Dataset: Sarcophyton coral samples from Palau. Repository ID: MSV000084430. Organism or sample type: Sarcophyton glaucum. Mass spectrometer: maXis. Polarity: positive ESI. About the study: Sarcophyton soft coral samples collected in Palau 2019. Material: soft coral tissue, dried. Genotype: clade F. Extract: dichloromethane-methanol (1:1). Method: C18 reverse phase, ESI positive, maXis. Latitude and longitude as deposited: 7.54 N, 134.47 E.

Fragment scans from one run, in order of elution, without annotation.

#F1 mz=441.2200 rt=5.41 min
strong (>30%): 441.2199 381.1964 376.3116 383.2136
medium (5-30%): 321.1703 382.1985 147.0913 119.0568 439.2785 377.3141 157.0779 323.1808 159.0934 105.0387 133.0746 264.1812 197.1142 159.0534 253.1800 143.0594 150.0631 339.1809 225.1439 185.1121 171.0932
weak (<5%): 163.0884 439.2399 109.0705

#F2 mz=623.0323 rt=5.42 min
strong (>30%): 623.0320 540.0046
medium (5-30%): 477.9853 558.0162 393.9627 475.9903 455.9818 331.9435 415.9659 413.9703 541.0063 351.9504 457.9791
weak (<5%): 289.9309 307.1406 353.9474 478.9878 373.9530

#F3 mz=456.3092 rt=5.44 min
strong (>30%): 332.2843 168.0454
medium (5-30%): 333.2868 196.1494 208.1500 264.2176 123.0890 250.2005 276.2180 95.0533 109.0707 81.0350
weak (<5%): 150.0334 121.0731 265.2204 236.1835 137.1043 197.1525 169.0472 209.1519 182.1327 107.0543

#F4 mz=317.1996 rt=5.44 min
strong (>30%): 133.0733 119.0564 105.0387 145.0755 107.0550 163.0531 159.0925 121.0727 131.0572 93.0366 147.0917 157.0772 177.0688 171.0936 161.0714 143.0597 173.1104 135.0539 183.0964 175.0899 81.0343 149.0702 147.0558 135.0902 185.1116 173.0732 197.1125 159.0571

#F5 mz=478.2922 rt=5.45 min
strong (>30%): 354.2677 478.2913
medium (5-30%): 355.2700 403.2454 404.2524 146.9835 416.2538 133.0739 439.2719 218.1331 131.0600 149.0722 275.1878 219.1399 136.0481 183.0968 442.2504 145.0731 476.3572 150.0621
weak (<5%): 127.0453 417.2602 107.0563 356.2790 418.2661 119.0567 334.1694 405.2491

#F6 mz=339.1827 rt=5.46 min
strong (>30%): 339.1827
medium (5-30%): 337.1666
weak (<5%): 119.0556 147.0921 145.0754 123.0542 125.0681 163.9568 93.0362 105.0383 177.0680 145.9405 173.0720 175.0884 84.9249 215.1201 143.0641 163.0894 277.1266 149.1040 109.0309 205.1379 69.0313 235.1149 300.2189

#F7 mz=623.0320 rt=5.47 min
strong (>30%): 623.0322 540.0039
medium (5-30%): 477.9855 558.0153 393.9630 475.9891 455.9826 331.9439 415.9669 413.9709 541.0085 351.9505 457.9749
weak (<5%): 289.9304

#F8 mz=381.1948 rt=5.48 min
strong (>30%): 381.1958
medium (5-30%): 321.1697 339.1836
weak (<5%): 322.1747 340.1871 341.1948 119.0558 183.0966 171.0904 157.0788 93.0380 155.0627 197.1080 173.0784 135.0927 95.0524 145.0752 159.0937 169.0801 301.2036 379.2271 143.0568 107.0548 215.1251 95.0152 187.1268 253.1742 175.0918

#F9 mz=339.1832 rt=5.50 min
strong (>30%): 339.1825
medium (5-30%): 337.1689 131.0564 296.2884 121.0723 95.0521 171.0920 107.0553 119.0558 279.1573 223.1301 235.1464 151.0867 212.1407 294.2653 195.0890 137.0305 147.0954 216.9026 297.1688 72.9236 183.0901 189.1411 163.9537 324.3144 197.1120

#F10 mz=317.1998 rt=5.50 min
strong (>30%): 105.0389 119.0563 145.0751 133.0745 171.0942 107.0549 157.0770 159.0926 143.0593 93.0373 131.0579 121.0719 147.0908 173.1102 161.0717 135.0537 185.1103 147.0553 183.0951 129.0423 175.0895 169.0775 95.0530 197.1101 149.0710 133.0367 135.0903 173.0742

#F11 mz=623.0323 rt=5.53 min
strong (>30%): 623.0314 540.0043 477.9860
medium (5-30%): 558.0148 325.2035 393.9630 475.9883 455.9840 413.9691 415.9659 541.0073 331.9437 351.9503 322.1961
weak (<5%): 457.9802 478.9824 289.9326 269.9232 411.9773

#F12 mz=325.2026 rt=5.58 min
strong (>30%): 325.2020
medium (5-30%): 241.0970 189.0825 294.1143 248.1059 180.0756 255.0951 249.0865 243.0852 233.0819 264.0960 137.0329 301.1240 119.0569 171.0711 271.1119 154.0409 235.0896
weak (<5%): 257.0856 269.0885 234.0833 240.0910 227.0830 250.0949 220.0791 145.0763 81.0343 105.0387

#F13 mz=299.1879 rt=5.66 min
strong (>30%): 161.0724 169.0776 157.0770 197.1122 145.0751 159.0926 183.0956 131.0589 171.0942 143.0590 175.0896 105.0393 119.0558 189.1063 155.0612 299.1869 185.1109 211.1299 133.0740 107.0549 147.0548 121.0354 147.0906 253.1789 149.0710
medium (5-30%): 135.0529 137.0703 129.0418

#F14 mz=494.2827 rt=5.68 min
strong (>30%): 345.1797 491.3743 336.1745 345.6820 336.6759 492.3767 135.0902
medium (5-30%): 391.1717 494.2841 104.0758 373.1601 471.2013 355.1503 196.0730 337.1773 329.1685 314.1793 453.1895 123.0884 347.1790 346.1819 311.1553 299.1893 255.1950 132.0743 374.1638 392.1753 323.1836

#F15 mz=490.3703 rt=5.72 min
strong (>30%): 490.3698 104.0757
medium (5-30%): 132.0745
weak (<5%): 105.0787 86.0621 133.0778 313.2627

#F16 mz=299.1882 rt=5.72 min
strong (>30%): 157.0769 105.0388 145.0753 143.0586 119.0574 175.0901 133.0740 107.0546 183.0939 131.0580 161.0720 81.0347 91.0210 149.0714 121.0734 169.0789 197.1134 147.0914 159.0927 253.1778 299.1869 171.0943 173.1100 147.0538 135.0536 161.1081 173.0737 185.1104

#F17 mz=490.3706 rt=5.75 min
strong (>30%): 490.3697 104.0756
medium (5-30%): 132.0749 313.2630 239.2211
weak (<5%): 109.0710 105.0786 95.0524 257.2320 314.2627 432.2477 331.2733 336.1743 83.0515 355.1501 121.0732 86.0628 135.0898 97.0699 240.2231 339.1836 85.0678 373.1606

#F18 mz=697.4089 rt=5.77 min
strong (>30%): 339.1828
medium (5-30%): 340.1864 381.1958 341.1964 383.2083
weak (<5%): 382.1995 321.1725 385.2285

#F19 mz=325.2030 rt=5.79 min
strong (>30%): 325.2028
medium (5-30%): 159.0924 185.1106 105.0378 119.0543 107.0528 211.1294 157.0764 171.0948 121.0720 131.0577 169.0758 133.0726 145.0770 235.1257
weak (<5%): 135.0888 136.9984 323.1361 155.0571 109.0703 207.0978 147.0559 98.9450 179.0887 202.0866 143.0586 81.0361 207.0480

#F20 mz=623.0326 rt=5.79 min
strong (>30%): 623.0322 540.0037 477.9862
medium (5-30%): 154.9862 558.0156 252.9721 393.9635 325.2023 475.9911 455.9818 234.9601 413.9711 331.9428 415.9664 541.0052 98.9524 289.9306 457.9775 351.9518 579.3018 407.2845
weak (<5%): 172.9976

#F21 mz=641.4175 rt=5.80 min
strong (>30%): 339.1833 325.2029
medium (5-30%): 340.1862 554.1793 326.2070 341.1966 502.4944 520.5079
weak (<5%): 264.2538 555.1797 327.2138 601.2910 518.4902 556.1785

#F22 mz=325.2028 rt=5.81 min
strong (>30%): 325.2032
medium (5-30%): 169.0793 323.1864 145.0754 119.0559 171.0914 121.0715 131.0595 147.0908 189.0841 160.0941 282.3042 117.0397 187.1234 275.1361 81.0379 163.9572 126.0042 158.0506 198.1145 93.0352 133.0746 97.0685
weak (<5%): 143.0600 182.0838 135.0900 168.0782 249.1028

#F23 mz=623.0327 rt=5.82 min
strong (>30%): 623.0314 540.0045 477.9857
medium (5-30%): 558.0157 475.9898 393.9638 455.9830 413.9711 325.2017 154.9856 541.0065 415.9665 252.9728 331.9437 234.9598 351.9496
weak (<5%): 289.9318 353.9473 333.9423 287.9358 98.9519

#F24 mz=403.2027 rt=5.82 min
strong (>30%): 371.1743 403.2021 283.2505
medium (5-30%): 329.1615 251.1112 349.1921 372.1764 401.2197 347.1726 233.0610 341.1972 133.0714 373.1890 107.0569 341.1664 373.1544 284.2554 401.2620 359.1837 135.0516 95.0545
weak (<5%): 355.1466 319.1749 175.0459 171.0942 205.0653 287.1918 343.2232

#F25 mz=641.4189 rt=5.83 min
strong (>30%): 339.1826 325.2020
medium (5-30%): 340.1848 520.5058 502.4956 341.1958 264.2555 327.2175 326.2060
weak (<5%): 554.1750 280.2534 518.4899 601.2855 329.2337 323.1839 262.2374 521.5107 556.1854 500.4800

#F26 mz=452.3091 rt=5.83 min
strong (>30%): 280.2863
medium (5-30%): 281.2894 298.2978 452.3108 154.9841 378.2684 98.0649
weak (<5%): 135.0912 98.9531 435.3102 434.2891 105.0390 282.2953 139.0500 97.0677 450.2350 131.0550 375.1707 159.0935 227.1603 165.0674 164.0829 123.0879 147.0932 353.1566 449.3336 361.1980 449.2357

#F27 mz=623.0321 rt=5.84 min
strong (>30%): 623.0321 540.0038 477.9860
medium (5-30%): 558.0150 455.9828 393.9644 475.9888 415.9655 413.9724 331.9417 541.0062 154.9859 351.9504 289.9286 252.9732
weak (<5%): 457.9796 125.9648 292.9102 269.9233 373.9574 234.9601

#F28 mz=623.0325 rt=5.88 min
strong (>30%): 623.0323 540.0029
medium (5-30%): 477.9858 558.0145 455.9826 475.9886 393.9638 415.9677 413.9695 541.0087 331.9424 351.9506 353.9458
weak (<5%): 457.9795 289.9295 154.9862

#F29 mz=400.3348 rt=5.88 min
strong (>30%): 84.9939 400.3347
medium (5-30%): 341.2587 144.0764 239.2197 85.9975 342.2638
weak (<5%): 339.1792 85.0675 145.0777 341.2043 393.1858 183.0968 357.1595 398.2271 365.3178 133.0755 109.0696

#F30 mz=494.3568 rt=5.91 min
strong (>30%): 184.0522 494.3565 104.0759 124.9712
medium (5-30%): 181.0033 240.0833 86.0624 313.2614 239.2191 154.9866 185.0566 105.0778 166.0411 481.2569 357.1658 375.1722 97.0684 159.0933
weak (<5%): 109.0714 355.1806 241.0839 445.2393 474.3903 107.0552 297.0853 314.2610 121.0711 331.2732

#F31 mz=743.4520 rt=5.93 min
strong (>30%): 383.2113
medium (5-30%): 384.2148 323.1871
weak (<5%): 324.1909 385.2181

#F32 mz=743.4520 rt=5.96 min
strong (>30%): 383.2111
medium (5-30%): 384.2147 323.1874
weak (<5%): 324.1911 385.2189

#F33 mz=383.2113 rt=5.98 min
strong (>30%): 383.2108 323.1872
medium (5-30%): 324.1904 159.0929 107.0551 105.0382 147.0914 143.0597 119.0562 171.0940 133.0744 135.0894 255.1961 145.0753 131.0587 341.2000 157.0770 199.1279 93.0371 121.0725 185.1106 161.1085
weak (<5%): 173.1099 95.0530 123.0885 213.1447 187.1268 109.0708

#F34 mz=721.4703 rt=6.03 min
strong (>30%): 255.1946 301.2044 359.2091 361.2268
medium (5-30%): 358.1652 383.2094 199.1285 302.2077 256.2000 107.0545 719.3940 373.1916 387.1713 359.2437 355.1782 147.0916 357.1959 360.2399 159.0928 283.1918 121.0741 109.0708 245.1387 384.2140 358.1954 145.0747 358.2317 319.2170

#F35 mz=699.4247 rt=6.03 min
strong (>30%): 339.1837 383.2112
medium (5-30%): 341.1985 384.2149 340.1864 323.1873 342.2000
weak (<5%): 385.2190 324.1927 343.2132 337.1687 357.1963 371.1758 355.1783

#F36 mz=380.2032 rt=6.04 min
strong (>30%): 323.1868 339.1836
medium (5-30%): 341.1966 340.1857 324.1913 133.0728 357.1930 135.0891 157.0767 147.0913 147.0557 199.1262 121.0728 119.0560 255.1930 203.1224 173.1108 107.0555 109.0727 185.1097
weak (<5%): 217.1034 145.0742 143.0567 189.1062 134.0787 161.0692 105.0388 149.1064

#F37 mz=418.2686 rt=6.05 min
strong (>30%): 418.2691 354.2674
medium (5-30%): 218.1334 355.2710 150.0641 219.1396
weak (<5%): 403.2444 136.0472 286.2000 155.9845 255.1931 212.0516 281.1270 171.0091 356.2747 287.2047 157.0769 301.2018 199.1272 105.0388 185.1132 133.0752 135.0892 121.0716 147.0926 107.0551 137.0525 198.0373

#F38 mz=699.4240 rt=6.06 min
strong (>30%): 339.1835 383.2117 341.1974
medium (5-30%): 340.1858 384.2142 323.1873 324.1905 342.2023
weak (<5%): 343.2154 385.2202 337.1645 371.1708 357.1930 355.1822 382.2001 387.1689 369.1583

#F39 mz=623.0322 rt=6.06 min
strong (>30%): 623.0325 540.0049 477.9852
medium (5-30%): 558.0161 455.9831 393.9624 475.9889 415.9675 413.9695 331.9435 541.0066 351.9485 457.9774 289.9317
weak (<5%): 353.9456 395.9584 291.9267 559.0199 373.9556

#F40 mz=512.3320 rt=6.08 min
strong (>30%): 98.9522 154.9859 172.9984 88.0055 327.3156 425.2981
medium (5-30%): 106.0194 75.0080 185.9946 85.0666 407.2860 426.3009 328.3168 306.3021 71.0487 210.0340 324.3152 478.3225 113.1022 167.9825 509.3133
weak (<5%): 141.1373 99.0843 169.1743 155.1567 228.0454 253.2735 510.3059

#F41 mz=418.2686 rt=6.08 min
strong (>30%): 418.2685 354.2663
medium (5-30%): 218.1345 355.2695 150.0635 145.0754 219.1365 149.1086 403.2449 301.2045
weak (<5%): 133.0754 286.2003 135.0904 159.0903 199.1287 136.9048 185.1101 136.0477 131.0613 171.0072 171.0952 255.1954 121.0753 344.1824 416.2400 107.0555 123.0873 213.1429

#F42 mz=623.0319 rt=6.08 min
strong (>30%): 623.0324 540.0038
medium (5-30%): 477.9859 558.0139 455.9821 393.9614 475.9906 415.9643 413.9702 541.0085 351.9507
weak (<5%): 331.9441 457.9795 289.9311

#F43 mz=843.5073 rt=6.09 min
strong (>30%): 843.5070 527.2951
medium (5-30%): 528.3011
weak (<5%): 825.5013 510.2920 485.2887 841.4843 467.2762 529.3026 826.4970 512.3323 840.4728 827.5026 425.2964 509.2827 481.3253 339.1801 381.1943 383.2082 481.2526 341.1934 407.2851 353.2041 534.3124 285.2327 327.2240 511.2940 783.4886

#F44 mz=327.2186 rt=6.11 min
strong (>30%): 327.2181
medium (5-30%): 325.2023 131.0579 107.0542 105.0402 173.1103 159.0941 81.0346 133.0746 269.2102 157.0775 145.0751 91.0200 136.9060 142.0552 197.1133 119.0568 187.1268 147.0876 171.0947 128.0312 213.1461 199.1257 325.3142 201.1424 95.0519 121.0719
weak (<5%): 79.0185

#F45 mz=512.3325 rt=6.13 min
strong (>30%): 98.9520 154.9866 88.0053 306.3044 172.9984 327.3170
medium (5-30%): 324.3169 425.2950 338.2959 106.0188 404.2848 75.0082 478.3271 185.9943 479.3481 479.8547 328.3215 85.0664 307.3044 96.0482 407.2850 71.0476 489.3233 116.9660 426.2971 182.0346 460.3165 461.3109

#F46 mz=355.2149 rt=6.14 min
strong (>30%): 355.2141 353.1999
medium (5-30%): 225.1109 131.0579 105.0381 159.0926 169.0772 157.0757 147.0570 243.1262 315.1855 225.0371 121.0690 145.0396 339.1762 185.1114 197.1114
weak (<5%): 143.0571 181.0781 129.0423 119.0558 171.0936 237.0654 128.0324 221.1103 81.0356 183.0157 189.0659

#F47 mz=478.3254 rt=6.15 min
strong (>30%): 422.2998 418.3238 306.3042 324.3138
medium (5-30%): 358.2991 475.2881 476.2977 404.2870 478.3253 460.3207 96.0479 114.0603 136.0464 423.2989 268.0745 405.2888 104.0765 194.0328 313.1308 93.0380 131.0568
weak (<5%): 360.3162 147.0913 178.1029 467.3022 133.0742 326.3216 265.1270

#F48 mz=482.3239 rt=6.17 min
strong (>30%): 482.3227 422.3002 418.3229 358.2989 423.3023
medium (5-30%): 419.3251 359.3047 424.3031 136.0443 220.1502 109.0211 104.0759 388.2780 467.2970
weak (<5%): 150.0664 178.0982 420.2841 480.2991 206.1321 184.0513 313.1348 149.1069 405.2594 479.3040 248.1809 95.0555 86.0644 276.2142

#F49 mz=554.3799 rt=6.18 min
strong (>30%): 258.0955 104.0757 240.0831 520.3736
medium (5-30%): 181.0048 184.0523 124.9712 521.3764 259.0988 86.0626 241.0860
weak (<5%): 105.0788 166.0392 326.1265 522.3742

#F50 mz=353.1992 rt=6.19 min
strong (>30%): 353.1997
medium (5-30%): 179.1218
weak (<5%): 165.0671 180.1188 230.1227 145.0749 237.0796 109.0365 243.0703 243.0875 244.0722 143.0598 133.0727 159.0913 293.1216 95.0512 229.0708 135.0893 207.0671 228.0578 209.0827 91.0197 121.0705 147.0556 181.0760 119.0567 157.0783 265.0849

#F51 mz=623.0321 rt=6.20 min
strong (>30%): 623.0316 540.0043
medium (5-30%): 477.9844 558.0146 475.9894 393.9620 413.9694 415.9659 455.9843 541.0064 331.9439 351.9517
weak (<5%): 353.9460 290.9139 478.9841
